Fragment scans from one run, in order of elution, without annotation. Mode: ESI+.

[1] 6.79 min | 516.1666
tall, 30-100%: 285.1621 / 297.1809 / 197.1306 / 331.1721 / 209.1282 / 251.1776 / 286.1639 / 241.1196 / 225.1593
medium, 10-30%: 217.1219 / 223.1460 / 203.1018 / 239.1804 / 252.1824 / 303.1738 / 410.3405 / 173.1358 / 243.1410 / 367.1075 / 225.0870 / 229.0985 / 332.1718

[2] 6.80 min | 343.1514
tall, 30-100%: 296.2964 / 197.1318 / 339.1676 / 341.3113 / 183.1170 / 217.1054 / 326.2500
medium, 10-30%: 239.1734 / 262.2224 / 204.0426 / 327.1814 / 297.3267 / 239.1469 / 221.1473 / 233.0698 / 245.1392 / 283.2072 / 202.0850 / 226.1285 / 338.1470 / 276.2234 / 306.0889

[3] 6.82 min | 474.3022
tall, 30-100%: 211.1318 / 229.1420
medium, 10-30%: 212.1349 / 413.1459 / 193.1212 / 339.1769
short, 0-10%: 230.1460 / 221.0806 / 439.2722 / 357.1880 / 321.1675 / 285.0993 / 329.2279 / 248.1138 / 303.1121 / 247.1492 / 293.1750 / 175.1138

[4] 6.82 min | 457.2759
tall, 30-100%: 211.1314
medium, 10-30%: 229.1408 / 212.1349 / 193.1220 / 376.2013 / 221.0781
short, 0-10%: 193.0851 / 339.1763 / 175.1129 / 321.1674 / 230.1452 / 265.1579 / 175.0731 / 377.2021 / 457.2698 / 343.2002 / 222.0818 / 194.1237 / 213.1395 / 280.1725

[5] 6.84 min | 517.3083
tall, 30-100%: 211.1310 / 229.1426
medium, 10-30%: 212.1365 / 339.1771 / 230.1453 / 193.1242
short, 0-10%: 457.2734 / 439.2655 / 321.1702 / 329.2210 / 340.1828 / 421.2535 / 285.1599 / 247.1465 / 225.0867 / 311.2138 / 306.2806 / 177.0561 / 251.1056 / 303.1547 / 362.2581 / 197.1326

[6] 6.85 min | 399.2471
tall, 30-100%: 285.0992 / 303.1010 / 255.2127 / 217.0966 / 301.0728 / 173.1274
medium, 10-30%: 267.0909 / 199.0707 / 380.1062 / 318.2090 / 280.2632 / 221.2272 / 233.0899 / 237.0155 / 185.1308 / 300.2683 / 317.1693 / 266.1856 / 213.1322 / 343.1378 / 316.0069 / 186.1264

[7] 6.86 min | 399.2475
tall, 30-100%: 303.1063 / 362.3419 / 285.0981 / 245.2218 / 232.0915 / 220.1136 / 333.0778 / 197.1351 / 352.2640 / 219.0741 / 199.0729
medium, 10-30%: 237.2263 / 247.1090 / 216.0925 / 273.0882 / 248.1234 / 221.0835 / 243.2042 / 234.1964 / 286.1208 / 207.0741 / 342.3103

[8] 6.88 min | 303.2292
tall, 30-100%: 300.9913 / 217.1039 / 205.1187 / 214.1642 / 212.2362 / 257.1842 / 255.2056 / 231.1182 / 191.1089 / 199.1471 / 175.0705 / 285.1888
medium, 10-30%: 285.2189 / 241.1583 / 225.0495 / 257.2311 / 233.1756 / 199.0581 / 221.1677 / 269.0161 / 239.1806 / 197.1622

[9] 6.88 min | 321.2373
tall, 30-100%: 319.2026 / 245.2231 / 228.2584
medium, 10-30%: 238.1219 / 239.1314 / 222.0623 / 201.1649 / 304.1477 / 246.2287 / 299.1403 / 207.1060 / 193.1246 / 243.2042 / 217.1950 / 215.1885 / 269.2268 / 256.2109 / 194.1190 / 183.1079 / 202.1738 / 242.1557 / 255.2060

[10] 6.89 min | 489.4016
tall, 30-100%: 272.1986 / 244.2050 / 389.3190 / 489.4000 / 290.2085
medium, 10-30%: 372.2881 / 273.2023 / 354.2748 / 291.1957 / 390.3073 / 193.0982 / 255.1878 / 254.1880 / 245.1842 / 245.2007 / 346.3077 / 373.2910
short, 0-10%: 262.2154 / 371.3081 / 197.0891 / 260.1955 / 275.2174

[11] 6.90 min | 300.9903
tall, 30-100%: 300.9897
short, 0-10%: 165.9779 / 268.0099 / 269.0160 / 267.0014 / 167.9732 / 224.0394 / 166.9815 / 225.0454 / 257.0167 / 255.2082 / 197.9483 / 226.0471 / 237.0493 / 270.0186 / 271.0124

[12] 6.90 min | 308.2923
tall, 30-100%: 185.1331 / 257.2242 / 308.2951 / 306.2934 / 210.1796 / 258.2406 / 306.1859 / 196.1665 / 179.0843 / 233.1318 / 176.0587 / 214.1236 / 225.0754 / 217.1983 / 268.2968 / 217.1241 / 238.2157 / 183.1717 / 259.2395 / 175.1441 / 282.2654 / 245.2243

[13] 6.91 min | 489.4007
tall, 30-100%: 272.1999 / 290.2091 / 489.4008
medium, 10-30%: 244.2063 / 255.1722 / 389.3109 / 273.1972 / 372.2841 / 354.2783 / 291.1994 / 193.0984 / 346.3093 / 388.3293 / 324.1966 / 274.2293 / 193.1180 / 227.1750 / 215.0811 / 390.3181 / 407.3200 / 274.1906 / 390.2982

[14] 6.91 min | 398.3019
tall, 30-100%: 398.3014
medium, 10-30%: 253.1935
short, 0-10%: 211.1454 / 245.0947 / 316.2247 / 298.2101 / 185.1296 / 254.1972 / 380.2875 / 217.0993 / 231.1201 / 187.1111 / 173.1317 / 212.1507 / 239.1723 / 239.1387 / 183.1146 / 317.2340 / 255.2093 / 213.1651 / 225.0896 / 181.1564

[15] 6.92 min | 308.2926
tall, 30-100%: 308.2955 / 257.2249 / 254.2434 / 167.9947 / 203.1739 / 267.1601 / 224.2031 / 201.1663 / 239.2250 / 226.2151
medium, 10-30%: 212.1936 / 228.1435 / 257.1819 / 200.1556 / 265.1582 / 282.2762 / 179.0795 / 229.2012 / 207.1764 / 259.2447 / 268.2524 / 175.0609

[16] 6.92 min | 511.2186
tall, 30-100%: 511.2199 / 429.1405 / 283.0342
medium, 10-30%: 430.1428 / 365.1087 / 427.1222
short, 0-10%: 509.2108 / 431.1322 / 312.2892 / 366.1123 / 284.0430 / 250.0530 / 285.0263 / 255.2281 / 237.1235 / 389.2287 / 215.0877 / 231.1179 / 265.1480 / 205.1051 / 251.0591 / 207.1355

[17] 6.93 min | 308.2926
tall, 30-100%: 308.2934 / 259.2385 / 212.1989 / 201.1610 / 189.1549
medium, 10-30%: 198.1847 / 266.2437 / 264.1706 / 227.2572 / 171.0846 / 196.1716 / 257.2234 / 247.2107 / 292.2299 / 200.1535 / 243.0926 / 305.9914 / 169.9938 / 197.1376 / 241.2400 / 211.1413 / 281.1319

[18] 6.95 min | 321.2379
tall, 30-100%: 319.2068 / 257.2258
medium, 10-30%: 201.1651 / 319.3263 / 218.1092 / 193.0976 / 271.0816 / 204.0987 / 221.1870 / 211.1475 / 222.1369 / 244.1369 / 215.1798 / 233.1506 / 287.1743 / 205.1275 / 255.1141 / 195.1655 / 258.2298 / 257.0959 / 197.1363 / 219.1373

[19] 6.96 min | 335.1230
tall, 30-100%: 227.0639 / 333.2193
medium, 10-30%: 223.1090 / 195.1141 / 180.0882 / 255.1741 / 304.1694
short, 0-10%: 257.0982 / 224.1115 / 251.1807 / 317.1527 / 256.1969 / 252.2283 / 324.1998 / 229.0470 / 185.1425 / 197.1301 / 271.2383 / 217.1924 / 220.1059 / 292.1440 / 204.0912

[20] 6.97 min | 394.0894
tall, 30-100%: 394.0904 / 392.3312 / 392.0336 / 228.1165 / 227.1072 / 361.1129 / 216.0909 / 259.0775 / 231.1189
medium, 10-30%: 194.1065 / 375.1668 / 195.0840 / 243.2104 / 360.1055 / 341.1293 / 377.1575 / 337.2047 / 262.2104 / 333.1404 / 237.0915 / 201.1638 / 167.9979

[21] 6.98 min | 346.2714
tall, 30-100%: 344.3247 / 266.1468 / 217.0967 / 182.0077 / 215.0844 / 181.1711 / 231.1173 / 183.1167
medium, 10-30%: 237.1645 / 258.1406 / 204.0471 / 239.1789 / 263.2509 / 265.1674 / 181.0941 / 220.0758 / 216.0923 / 255.1104 / 211.0796 / 291.1819 / 212.1428 / 219.1680

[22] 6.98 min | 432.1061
tall, 30-100%: 167.9911 / 229.1011 / 415.1770 / 219.1165 / 397.1609 / 379.1540
medium, 10-30%: 355.2781 / 230.1048 / 247.1159 / 215.0868 / 191.1470 / 191.0958 / 430.2941 / 398.1732 / 330.2191 / 179.9905 / 282.0991 / 228.0949 / 368.1762 / 179.0844 / 277.0029 / 229.2110

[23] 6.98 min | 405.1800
tall, 30-100%: 231.1155
medium, 10-30%: 402.3354 / 217.0952 / 362.9116 / 380.9281 / 232.1179 / 235.1375 / 320.2424 / 283.2593 / 364.2050 / 255.2186 / 403.3193 / 385.1867 / 385.3469 / 322.2881 / 386.1183 / 350.0911 / 355.1689 / 300.2332 / 363.9100 / 269.1395 / 191.0902

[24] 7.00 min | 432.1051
tall, 30-100%: 415.1808 / 219.1183 / 167.9982 / 247.1081 / 229.1005 / 397.1678 / 255.2088 / 430.3459 / 202.0827 / 205.1009 / 396.0789
medium, 10-30%: 219.1608 / 306.2329 / 379.1538 / 279.1017 / 277.2572 / 398.1705 / 268.1164 / 215.0234 / 220.0805 / 298.0552 / 384.1635

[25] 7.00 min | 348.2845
tall, 30-100%: 219.1033 / 266.1572 / 215.0825 / 231.1143 / 334.1363 / 230.1057 / 229.0982 / 216.0906
medium, 10-30%: 291.1474 / 346.2579 / 253.1021 / 248.2356 / 231.0747 / 244.1092 / 315.1266 / 311.2941 / 318.0927 / 317.2264 / 211.1501 / 217.0873 / 232.0914 / 199.1525

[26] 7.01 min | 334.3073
tall, 30-100%: 332.2965 / 219.1124 / 317.1310 / 227.0592 / 332.2026 / 223.1107 / 197.1032 / 250.1512 / 250.1139 / 243.1118 / 236.0759 / 237.1716 / 191.1408 / 289.1885 / 251.1216 / 235.1370 / 217.0949 / 273.2231 / 301.2080 / 256.2163 / 265.0783 / 234.1830

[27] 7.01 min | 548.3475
tall, 30-100%: 343.2030 / 265.1566
medium, 10-30%: 344.2061 / 266.1606
short, 0-10%: 206.1532 / 548.3456 / 345.2109 / 204.1380 / 187.1100

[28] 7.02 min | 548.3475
tall, 30-100%: 343.2029 / 265.1566
medium, 10-30%: 344.2063 / 266.1598
short, 0-10%: 206.1545 / 345.2106 / 548.3495

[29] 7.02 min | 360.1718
tall, 30-100%: 244.1099 / 360.1725
medium, 10-30%: 243.1035 / 245.1162
short, 0-10%: 229.0957 / 217.0886 / 231.1073 / 358.3414 / 230.0974 / 216.0937 / 232.1066 / 247.1151 / 246.1226 / 215.0865 / 344.1614 / 358.0555 / 269.0929 / 301.1487 / 179.1208 / 292.1741 / 244.1613 / 343.1438

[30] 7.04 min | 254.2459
tall, 30-100%: 172.1683 / 254.2468
medium, 10-30%: 173.1747
short, 0-10%: 199.1513 / 219.1178 / 215.0780 / 185.1441 / 166.0662 / 173.1345 / 182.1128 / 211.1500 / 236.1514 / 189.0684 / 198.0415 / 228.1725 / 220.0818 / 231.0919 / 169.0987 / 193.1041 / 194.0961 / 173.0874 / 205.0981

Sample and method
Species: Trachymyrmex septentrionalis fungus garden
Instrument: maXis
Material: fungus garden
Method: C18 reversed phase, ESI, maXis Q-TOF
Extract: dichloromethane/methanol
Title: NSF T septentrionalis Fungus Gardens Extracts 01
